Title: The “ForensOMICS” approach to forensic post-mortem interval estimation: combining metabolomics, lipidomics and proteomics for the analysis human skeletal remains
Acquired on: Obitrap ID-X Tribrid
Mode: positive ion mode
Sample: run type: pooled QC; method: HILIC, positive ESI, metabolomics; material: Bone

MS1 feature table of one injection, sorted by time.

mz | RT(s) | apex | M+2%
109.1007 | 130 | 3.4e5 | -
317.2100 | 130 | 2.5e5 | -
340.2473 | 130 | 2.2e5 | -
333.2048 | 130 | 1.9e5 | -
202.1430 | 130 | 1.6e5 | -
235.1684 | 130 | 1.5e5 | -
375.2143 | 130 | 1.0e5 | -
111.0912 | 130 | 9.2e4 | -
161.1317 | 130 | 8.8e4 | -
275.1995 | 130 | 3.7e5 | -
402.2841 | 130 | 2.2e5 | -
379.2481 | 130 | 1.9e5 | -
285.2050 | 130 | 1.7e5 | -
283.1894 | 130 | 1.2e5 | -
278.1740 | 130 | 1.1e5 | -
330.2261 | 130 | 9.1e4 | -
289.1535 | 131 | 2.9e5 | -
325.1985 | 131 | 2.7e5 | -
224.1271 | 131 | 2.0e5 | -
396.2348 | 131 | 1.9e5 | -
388.2685 | 131 | 1.7e5 | -
323.1823 | 131 | 1.7e5 | -
363.2015 | 131 | 1.5e5 | -
327.0070 | 131 | 1.3e5 | -
356.2424 | 131 | 1.2e5 | -
187.1070 | 131 | 1.2e5 | -
363.2183 | 131 | 1.1e5 | -
159.1162 | 131 | 1.0e5 | -
310.2086 | 131 | 9.7e4 | -
390.2846 | 131 | 8.7e4 | -
180.1012 | 131 | 8.4e4 | -
209.1374 | 131 | 3.2e5 | -
184.1325 | 131 | 3.0e5 | -
258.1690 | 131 | 2.3e5 | -
229.1175 | 131 | 1.7e5 | -
365.1931 | 131 | 1.3e5 | -
288.1948 | 131 | 1.3e5 | -
172.1325 | 131 | 9.1e4 | -
167.1060 | 131 | 7.0e4 | -
696.4817 | 132 | 2.6e5 | -
491.8745 | 132 | 1.4e5 | -
340.3566 | 133 | 1.9e5 | -
549.8427 | 133 | 1.1e5 | -
696.9805 | 133 | 7.2e4 | -
570.4502 | 133 | 3.0e5 | -
755.0226 | 133 | 2.1e5 | -
657.7882 | 133 | 1.5e5 | -
287.1593 | 133 | 1.5e5 | -
270.3145 | 133 | 1.4e5 | -
392.3154 | 133 | 1.2e5 | -
312.3614 | 133 | 1.2e5 | -
718.4928 | 133 | 1.1e5 | -
245.1352 | 133 | 8.6e4 | -
267.1575 | 133 | 7.1e4 | -
284.3302 | 134 | 3.9e5 | -
342.3722 | 134 | 3.2e5 | -
270.1438 | 134 | 1.9e5 | -
776.5340 | 134 | 1.9e5 | -
571.3545 | 134 | 1.8e5 | -
500.3570 | 134 | 1.4e5 | -
408.3099 | 134 | 1.0e5 | -
432.2617 | 134 | 9.8e4 | -
568.4757 | 134 | 7.0e4 | -
280.1895 | 134 | 6.0e4 | -
186.1117 | 134 | 1.2e5 | -
223.1531 | 135 | 3.4e5 | -
588.4596 | 135 | 3.3e5 | -
544.4341 | 135 | 3.3e5 | -
240.1584 | 135 | 2.6e5 | -
491.3725 | 135 | 2.6e5 | -
740.5058 | 135 | 2.5e5 | -
798.5462 | 135 | 2.2e5 | -
528.4040 | 135 | 2.1e5 | -
574.4781 | 135 | 2.0e5 | -
522.9991 | 135 | 1.9e5 | -
483.3754 | 135 | 1.9e5 | -
711.1574 | 135 | 1.8e5 | -
552.3503 | 135 | 1.6e5 | -
348.2524 | 135 | 1.5e5 | -
696.4357 | 135 | 1.4e5 | -
217.1061 | 135 | 1.4e5 | -
257.0985 | 135 | 1.3e5 | -
506.3911 | 135 | 1.3e5 | -
762.5175 | 135 | 1.2e5 | -
411.3210 | 135 | 1.0e5 | -
399.2164 | 135 | 1.0e5 | -
476.2870 | 135 | 9.6e4 | -
552.4816 | 135 | 9.5e4 | -
614.4808 | 135 | 9.3e4 | -
251.1634 | 135 | 9.3e4 | -
877.8022 | 135 | 6.7e4 | -
254.1375 | 135 | 6.6e4 | -
124.0864 | 135 | 6.1e4 | -
690.9946 | 135 | 5.8e4 | -
227.1269 | 136 | 2.1e5 | -
191.1059 | 136 | 1.7e5 | -
559.1375 | 136 | 1.3e5 | -
117.1017 | 136 | 1.1e5 | -
559.3882 | 136 | 9.5e4 | -
181.1215 | 136 | 8.9e4 | -
229.1901 | 136 | 8.6e4 | -
187.1256 | 136 | 6.9e4 | -
144.9815 | 137 | 3.5e5 | -
209.1164 | 137 | 2.0e5 | -
409.3051 | 137 | 1.6e5 | -
144.0649 | 137 | 1.1e5 | -
185.0914 | 137 | 7.6e4 | -
590.4749 | 137 | 5.8e4 | -
820.5595 | 137 | 5.8e4 | -
616.4563 | 138 | 4.1e5 | -
527.9027 | 138 | 3.9e5 | -
753.8461 | 138 | 3.7e5 | -
904.6899 | 138 | 3.6e5 | -
513.3853 | 138 | 3.5e5 | -
880.1116 | 138 | 3.2e5 | -
948.7152 | 138 | 3.2e5 | -
730.1621 | 138 | 3.0e5 | -
621.3907 | 138 | 2.9e5 | -
564.3571 | 138 | 2.8e5 | -
821.5672 | 138 | 2.7e5 | -
382.3311 | 138 | 2.7e5 | -
946.1506 | 138 | 2.7e5 | -
902.1235 | 138 | 2.6e5 | -
366.2250 | 138 | 2.6e5 | -
887.6070 | 138 | 2.5e5 | -
665.4173 | 138 | 2.4e5 | -
749.0356 | 138 | 2.4e5 | -
727.0229 | 138 | 2.4e5 | -
865.5921 | 138 | 2.4e5 | -
643.4038 | 138 | 2.4e5 | -
924.1371 | 138 | 2.4e5 | -
608.3833 | 138 | 2.3e5 | -
660.9832 | 138 | 2.2e5 | -
768.8567 | 138 | 2.2e5 | -
860.6634 | 138 | 2.1e5 | -
581.1509 | 138 | 2.0e5 | -
687.4296 | 138 | 2.0e5 | -
508.3242 | 138 | 2.0e5 | -
967.6616 | 138 | 1.9e5 | -
582.7363 | 138 | 1.9e5 | -
964.7116 | 138 | 1.9e5 | -
327.2000 | 138 | 1.9e5 | -
570.1441 | 138 | 1.9e5 | -
775.4825 | 138 | 1.8e5 | -
537.6747 | 138 | 1.8e5 | -
599.3779 | 138 | 1.8e5 | -
753.4690 | 138 | 1.8e5 | -
438.3779 | 138 | 1.8e5 | -
526.4296 | 138 | 1.7e5 | -
832.6323 | 138 | 1.7e5 | -
910.1219 | 138 | 1.7e5 | -
682.9968 | 138 | 1.6e5 | -
567.7264 | 138 | 1.6e5 | -
194.1168 | 138 | 1.6e5 | -
784.5316 | 138 | 1.6e5 | -
394.3518 | 138 | 1.5e5 | -
257.1738 | 138 | 1.5e5 | -
285.1299 | 138 | 1.5e5 | -
219.1735 | 138 | 1.5e5 | -
546.4490 | 138 | 1.5e5 | -
684.5597 | 138 | 1.5e5 | -
709.9451 | 138 | 1.5e5 | -
533.3395 | 138 | 1.4e5 | -
731.4556 | 138 | 1.4e5 | -
536.4018 | 138 | 1.4e5 | -
570.3949 | 138 | 1.4e5 | -
534.3856 | 138 | 1.4e5 | -
389.2561 | 138 | 1.3e5 | -
721.5043 | 138 | 1.3e5 | -
638.9707 | 138 | 1.3e5 | -
412.3050 | 138 | 1.3e5 | -
274.2003 | 138 | 1.3e5 | -
842.5726 | 138 | 1.3e5 | -
483.8768 | 138 | 1.3e5 | -
490.3205 | 138 | 1.2e5 | -
725.8330 | 138 | 1.2e5 | -
763.0200 | 138 | 1.2e5 | -
612.5022 | 138 | 1.2e5 | -
344.2421 | 138 | 1.2e5 | -
555.3517 | 138 | 1.2e5 | -
310.1365 | 138 | 1.1e5 | -
932.1346 | 138 | 1.1e5 | -
569.8933 | 138 | 1.1e5 | -
817.6409 | 138 | 1.0e5 | -
252.1584 | 138 | 1.0e5 | -
448.3411 | 138 | 1.0e5 | -
479.3078 | 138 | 1.0e5 | -
580.8996 | 138 | 9.9e4 | -
349.1825 | 138 | 9.8e4 | -
496.4192 | 138 | 9.8e4 | -
267.1789 | 138 | 9.7e4 | -
581.7016 | 138 | 9.7e4 | -
410.3620 | 138 | 9.5e4 | -
468.3883 | 138 | 9.4e4 | -
469.3598 | 138 | 9.2e4 | -
304.2624 | 138 | 8.9e4 | -
139.0861 | 138 | 8.9e4 | -
350.2317 | 138 | 8.6e4 | -
183.1121 | 138 | 8.6e4 | -
467.2999 | 138 | 8.3e4 | -
288.1543 | 138 | 8.1e4 | -
256.1898 | 138 | 8.0e4 | -
740.4610 | 138 | 8.0e4 | -
412.3414 | 138 | 7.9e4 | -
582.4023 | 138 | 7.9e4 | -
423.2739 | 138 | 7.9e4 | -
877.6629 | 138 | 7.8e4 | -
773.6158 | 138 | 7.7e4 | -
556.4397 | 138 | 7.7e4 | -
564.0697 | 138 | 6.7e4 | -
266.1740 | 138 | 6.6e4 | -
572.9318 | 138 | 6.4e4 | -
558.8866 | 139 | 7.6e4 | -
275.1380 | 139 | 6.1e4 | -
570.6453 | 139 | 5.5e4 | -
336.2523 | 140 | 1.6e5 | -
286.2731 | 140 | 1.2e5 | -
215.1018 | 140 | 1.1e5 | -
400.3778 | 140 | 1.0e5 | -
430.2976 | 140 | 7.2e4 | -
295.1506 | 141 | 1.4e5 | -
383.2900 | 141 | 1.2e5 | -
295.1254 | 141 | 1.2e5 | -
255.1583 | 141 | 6.0e4 | -
296.1829 | 141 | 5.4e4 | -
264.2313 | 141 | 5.2e4 | -
434.3255 | 142 | 1.7e5 | -
273.1436 | 142 | 1.5e5 | -
729.8275 | 142 | 2.1e5 | -
244.2051 | 142 | 2.0e5 | -
459.4875 | 142 | 1.8e5 | -
783.1966 | 142 | 1.8e5 | -
744.5031 | 142 | 1.6e5 | -
768.5221 | 142 | 1.5e5 | -
239.1633 | 142 | 1.5e5 | -
372.3467 | 142 | 1.3e5 | -
368.3155 | 142 | 1.2e5 | -
769.1908 | 142 | 1.2e5 | -
592.1575 | 142 | 1.2e5 | -
759.1783 | 142 | 1.0e5 | -
428.2821 | 142 | 9.7e4 | -
384.3466 | 142 | 9.6e4 | -
142.1221 | 142 | 9.5e4 | -
775.9840 | 142 | 8.7e4 | -
287.0798 | 142 | 7.1e4 | -
518.4190 | 142 | 7.0e4 | -
221.1528 | 142 | 7.0e4 | -
322.2366 | 142 | 6.1e4 | -
931.6332 | 142 | 6.0e4 | -
729.5894 | 142 | 6.0e4 | -
125.0957 | 142 | 5.8e4 | -
215.1747 | 142 | 5.7e4 | -
314.1700 | 142 | 5.2e4 | -
297.1662 | 143 | 3.3e5 | -
240.1222 | 143 | 2.5e5 | -
229.1539 | 143 | 2.2e5 | -
251.1359 | 143 | 1.6e5 | -
340.1958 | 143 | 1.4e5 | -
258.1691 | 143 | 1.2e5 | -
563.1363 | 143 | 1.1e5 | -
591.9067 | 143 | 1.1e5 | -
398.2895 | 143 | 1.1e5 | -
152.1065 | 143 | 1.0e5 | -
188.1275 | 143 | 1.0e5 | -
797.8726 | 143 | 1.0e5 | -
348.2889 | 143 | 9.0e4 | -
275.1843 | 143 | 8.6e4 | -
211.1434 | 143 | 8.1e4 | -
521.3330 | 143 | 7.8e4 | -
364.1858 | 143 | 7.4e4 | -
442.3881 | 143 | 7.2e4 | -
552.1299 | 143 | 7.0e4 | -
107.0851 | 143 | 6.6e4 | -
250.1428 | 143 | 6.6e4 | -
562.8848 | 143 | 6.6e4 | -
153.0905 | 143 | 6.6e4 | -
565.3587 | 143 | 6.6e4 | -
129.1018 | 143 | 6.4e4 | -
169.1217 | 143 | 6.4e4 | -
471.7945 | 143 | 6.1e4 | -
578.7448 | 143 | 5.7e4 | -
349.2577 | 143 | 5.4e4 | -
123.1163 | 143 | 1.1e5 | -
282.1668 | 143 | 7.0e4 | -
242.1743 | 143 | 6.1e4 | -
252.1200 | 143 | 5.3e4 | -
569.0673 | 143 | 5.2e4 | -
127.0497 | 144 | 5.7e4 | -
603.1637 | 145 | 7.1e4 | -
504.4037 | 145 | 1.1e5 | -
220.1324 | 145 | 1.1e5 | -
443.2319 | 145 | 9.2e4 | -
189.0937 | 146 | 1.2e5 | -
402.2665 | 146 | 9.2e4 | -
603.4434 | 146 | 8.1e4 | -
611.3865 | 146 | 6.7e4 | -
614.1703 | 146 | 6.6e4 | -
773.8537 | 146 | 6.2e4 | -
788.8650 | 146 | 6.2e4 | -
709.8211 | 146 | 6.2e4 | -
225.1226 | 146 | 5.5e4 | -
452.3936 | 146 | 5.3e4 | -
436.3986 | 146 | 5.3e4 | -
296.1694 | 146 | 4.1e5 | -
272.1483 | 146 | 2.3e5 | -
294.1302 | 146 | 2.2e5 | -
493.9835 | 146 | 7.6e4 | -
539.7167 | 147 | 5.6e4 | -
271.1278 | 147 | 5.4e4 | -
602.4403 | 147 | 3.1e5 | -
306.2054 | 147 | 2.3e5 | -
209.1375 | 147 | 2.1e5 | -
231.1195 | 147 | 8.8e4 | -
266.1376 | 147 | 7.5e4 | -
582.0354 | 147 | 7.4e4 | -
596.3761 | 147 | 6.2e4 | -
921.6888 | 147 | 5.9e4 | -
538.3437 | 147 | 5.5e4 | -
182.0917 | 147 | 5.4e4 | -
709.4432 | 148 | 1.5e5 | -
554.3918 | 148 | 1.1e5 | -
490.3880 | 148 | 6.5e4 | -
932.1349 | 148 | 6.3e4 | -
555.8533 | 148 | 5.9e4 | -
688.4330 | 148 | 5.8e4 | -
281.1462 | 148 | 5.6e4 | -
186.2209 | 149 | 1.5e5 | -
180.1012 | 149 | 1.1e5 | -
243.1846 | 149 | 7.0e4 | -
583.7427 | 149 | 6.1e4 | -
108.0551 | 150 | 6.3e4 | -
372.2222 | 151 | 1.7e5 | -
382.2947 | 151 | 1.2e5 | -
328.1954 | 151 | 1.1e5 | -
438.3316 | 151 | 9.5e4 | -
815.0754 | 151 | 9.4e4 | -
333.2525 | 151 | 9.4e4 | -
713.0074 | 151 | 8.2e4 | -
137.0704 | 151 | 8.0e4 | -
700.8110 | 151 | 7.9e4 | -
719.4637 | 151 | 7.5e4 | -
722.5081 | 151 | 7.0e4 | -
567.3600 | 151 | 6.9e4 | -
537.5338 | 151 | 6.9e4 | -
656.4506 | 151 | 6.4e4 | -
253.1635 | 151 | 6.2e4 | -
708.5098 | 151 | 6.1e4 | -
464.4297 | 151 | 6.1e4 | -
697.4481 | 151 | 5.9e4 | -
741.4752 | 151 | 5.7e4 | -
445.2873 | 151 | 5.7e4 | -
253.0786 | 151 | 5.6e4 | -
328.2655 | 151 | 5.5e4 | -
349.1826 | 151 | 5.3e4 | -
685.5633 | 151 | 5.3e4 | -
580.9292 | 151 | 5.1e4 | -
238.1640 | 151 | 1.3e5 | -
416.2482 | 151 | 1.1e5 | -
298.2003 | 152 | 1.3e5 | -
412.3166 | 152 | 9.9e4 | -
338.1929 | 152 | 8.2e4 | -
460.2743 | 152 | 7.7e4 | -
390.2667 | 152 | 7.3e4 | -
443.2855 | 152 | 7.0e4 | -
325.2265 | 152 | 6.9e4 | -
327.3803 | 152 | 6.1e4 | -
690.9946 | 152 | 5.4e4 | -
504.3002 | 152 | 5.3e4 | -
514.0089 | 153 | 1.3e5 | -
356.1809 | 153 | 1.1e5 | -
516.0066 | 153 | 9.1e4 | -
316.2108 | 153 | 6.0e4 | -
240.1587 | 154 | 6.0e4 | -
231.0967 | 154 | 1.2e5 | -
284.1595 | 155 | 2.0e5 | -
257.1486 | 155 | 1.9e5 | -
396.2405 | 155 | 1.6e5 | -
346.2581 | 155 | 9.8e4 | -
272.1847 | 155 | 9.3e4 | -
407.2897 | 155 | 8.1e4 | -
371.1596 | 155 | 3.5e5 | -
198.1117 | 155 | 2.5e5 | -
271.1643 | 155 | 2.3e5 | -
232.0266 | 155 | 2.2e5 | -
197.0914 | 155 | 1.7e5 | -
182.0805 | 155 | 1.6e5 | -
342.1653 | 155 | 1.6e5 | -
304.2987 | 155 | 1.6e5 | -
326.2312 | 155 | 1.5e5 | -
156.1013 | 155 | 1.4e5 | -
356.2170 | 155 | 1.4e5 | -
116.0701 | 155 | 1.3e5 | -
211.1320 | 155 | 1.3e5 | -
443.2489 | 155 | 1.1e5 | -
371.2536 | 155 | 9.8e4 | -
154.0857 | 155 | 7.9e4 | -
279.1311 | 155 | 6.2e4 | -
125.0704 | 155 | 5.8e4 | -
344.1808 | 156 | 3.8e5 | -
226.1429 | 156 | 2.9e5 | -
